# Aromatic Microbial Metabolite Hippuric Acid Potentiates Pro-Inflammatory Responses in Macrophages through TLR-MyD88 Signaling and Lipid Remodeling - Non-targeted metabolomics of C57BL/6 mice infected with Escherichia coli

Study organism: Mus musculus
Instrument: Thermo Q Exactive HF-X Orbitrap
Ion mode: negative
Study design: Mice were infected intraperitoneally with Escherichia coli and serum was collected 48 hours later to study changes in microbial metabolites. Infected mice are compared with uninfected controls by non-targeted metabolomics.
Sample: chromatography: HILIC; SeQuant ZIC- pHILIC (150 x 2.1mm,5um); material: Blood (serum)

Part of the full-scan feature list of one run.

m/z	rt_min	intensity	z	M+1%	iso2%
158.952	8.63	1.1e6	-	-	-
375.004	8.63	6.3e5	-	-	-
298.026	8.63	3.5e5	-	-	-
299.023	8.63	2.5e5	-	-	-
269.112	8.63	2.4e5	-	-	-
122.058	8.63	2.0e5	-	-	-
163.054	8.63	1.4e5	-	-	-
305.012	8.63	1.3e5	-	-	-
175.061	8.63	9.3e4	-	-	-
101.061	8.65	5.5e6	-	-	-
232.925	8.65	3.2e6	-	-	-
116.928	8.65	2.9e6	-	-	-
84.009	8.65	2.1e6	-	-	-
208.935	8.65	1.8e6	-	-	-
76.970	8.65	1.4e6	-	-	-
112.985	8.65	9.1e5	-	-	-
194.940	8.65	5.4e5	-	-	-
139.007	8.65	2.0e5	-	-	-
330.911	8.65	1.7e5	-	-	-
326.188	8.65	1.3e5	-	-	-
319.008	8.65	1.3e5	-	-	-
172.962	8.65	1.3e5	-	-	-
356.993	8.65	1.2e5	-	-	-
145.043	8.65	9.5e4	-	-	-
143.108	8.67	5.3e6	-	-	-
334.149	8.67	1.4e5	-	-	-
158.952	8.71	1.6e6	-	-	-
312.899	8.71	2.2e5	-	-	-
101.061	8.72	5.4e6	-	-	-
93.035	8.72	5.4e6	-	-	-
143.108	8.72	5.2e6	-	-	-
73.029	8.72	2.7e6	-	-	-
84.009	8.72	2.0e6	-	-	-
170.997	8.72	1.1e6	-	-	-
535.809	8.72	1.0e5	-	-	-
171.139	8.74	1.7e6	-	-	-
172.954	8.74	1.0e5	-	-	-
157.123	8.76	4.9e6	-	-	-
116.928	8.78	3.1e6	-	-	-
96.970	8.78	1.5e6	-	-	-
